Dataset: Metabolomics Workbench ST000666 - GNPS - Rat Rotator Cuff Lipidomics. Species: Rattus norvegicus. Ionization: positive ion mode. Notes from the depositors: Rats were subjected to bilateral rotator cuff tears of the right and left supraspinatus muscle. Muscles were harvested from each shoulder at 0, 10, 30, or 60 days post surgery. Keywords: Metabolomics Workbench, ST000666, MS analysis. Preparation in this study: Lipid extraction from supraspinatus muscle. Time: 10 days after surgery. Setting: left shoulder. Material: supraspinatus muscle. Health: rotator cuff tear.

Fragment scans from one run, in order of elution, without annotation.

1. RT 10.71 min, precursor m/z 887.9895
mz = { 575.5004, 587.5352, 588.5394, 589.5514, 590.5540, 602.5215, 808.5778, 869.7544, 870.7928 };
y = { 4, 6, 10, 7, 12, 4, 4, 100, 6 };

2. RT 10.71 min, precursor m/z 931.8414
mz = { 59.0640, 589.5137, 591.5322, 601.5168, 602.5173, 603.5317, 604.5343, 605.5443, 607.5570, 615.5306, 617.5478, 619.5637, 629.5464, 630.5446, 631.5582, 632.5662, 633.5699, 634.5768, 899.8032, 914.8113, 916.8173, 931.8378 };
y = { 2, 5, 1, 32, 2, 18, 3, 2, 1, 11, 43, 37, 8, 2, 6, 7, 2, 2, 2, 4, 11, 100 };

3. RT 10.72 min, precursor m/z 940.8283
mz = { 593.5461, 601.5128, 602.5179, 603.5310, 604.5333, 617.5463, 619.5619, 625.5132, 627.5327, 629.5439, 630.5463, 631.5599, 632.5659, 633.5738, 634.5754, 639.5351, 641.5502, 858.7560, 914.8138, 923.8003, 931.8387, 940.8262 };
y = { 5, 4, 2, 4, 4, 4, 17, 3, 2, 3, 3, 5, 8, 2, 2, 3, 3, 9, 4, 5, 62, 100 };

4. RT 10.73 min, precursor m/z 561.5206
mz = { 57.0731, 71.0869, 161.1309, 243.2074, 257.2255, 259.2437, 273.2563, 368.2014, 369.3022, 369.3492, 535.8285, 537.3386, 537.4586, 537.5203, 561.5200 };
y = { 2, 2, 1, 1, 1, 1, 1, 1, 2, 50, 1, 1, 2, 48, 100 };

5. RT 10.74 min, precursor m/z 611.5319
mz = { 195.0335, 369.3506, 537.5208, 561.5219, 561.5588, 593.5464, 611.5359 };
y = { 6, 23, 34, 100, 3, 63, 20 };

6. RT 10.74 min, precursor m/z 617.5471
mz = { 195.0353, 263.2382, 369.3503, 537.5234, 558.1614, 561.5219, 593.5448, 611.5353, 611.5759, 617.5453 };
y = { 4, 2, 20, 27, 3, 94, 51, 29, 4, 100 };

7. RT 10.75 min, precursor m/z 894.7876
mz = { 59.0638, 239.2369, 265.2531, 267.2690, 341.3062, 551.4981, 577.5161, 579.5308, 605.5473, 607.5620 };
y = { 3, 4, 5, 4, 2, 7, 100, 88, 100, 2 };

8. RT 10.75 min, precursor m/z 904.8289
mz = { 247.2416, 265.2523, 267.2683, 339.2888, 341.3044, 575.5013, 577.5143, 579.5312, 601.6278, 603.5289, 604.5702, 605.5443, 606.5895, 606.9617, 607.1716, 607.5575, 631.5607, 633.5784, 869.7900, 887.8022, 901.9656, 904.8260 };
y = { 2, 9, 3, 4, 3, 3, 59, 4, 3, 97, 7, 100, 19, 5, 7, 19, 54, 2, 2, 22, 7, 58 };

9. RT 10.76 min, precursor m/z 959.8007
mz = { 577.5182, 579.5319, 603.5303, 605.5473, 631.5627, 921.8036, 959.7950 };
y = { 3, 1, 8, 17, 2, 36, 100 };

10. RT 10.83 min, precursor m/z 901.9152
mz = { 265.2508, 565.5166, 577.5161, 579.5297, 591.5312, 593.5472, 600.5052, 601.5131, 602.5189, 603.5287, 604.5294, 605.5477, 619.5634, 884.7729, 892.8284 };
y = { 3, 7, 67, 5, 70, 100, 3, 12, 19, 7, 16, 65, 76, 5, 54 };

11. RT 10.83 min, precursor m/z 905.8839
mz = { 263.2362, 265.2523, 267.2678, 341.3046, 575.5007, 576.5044, 577.5159, 578.5197, 580.5352, 602.6273, 603.5294, 604.5330, 605.5456, 606.5477, 607.5626, 608.5644, 631.5638, 632.5661, 888.8049, 901.8000, 902.9647 };
y = { 4, 2, 2, 3, 5, 9, 5, 8, 2, 2, 85, 100, 61, 80, 39, 56, 8, 18, 10, 3, 6 };

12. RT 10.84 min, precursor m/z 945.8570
mz = { 59.0637, 618.5493, 646.5798, 648.5958, 909.7849, 925.7784, 942.8570, 945.8535 };
y = { 7, 1, 1, 1, 18, 33, 1, 100 };
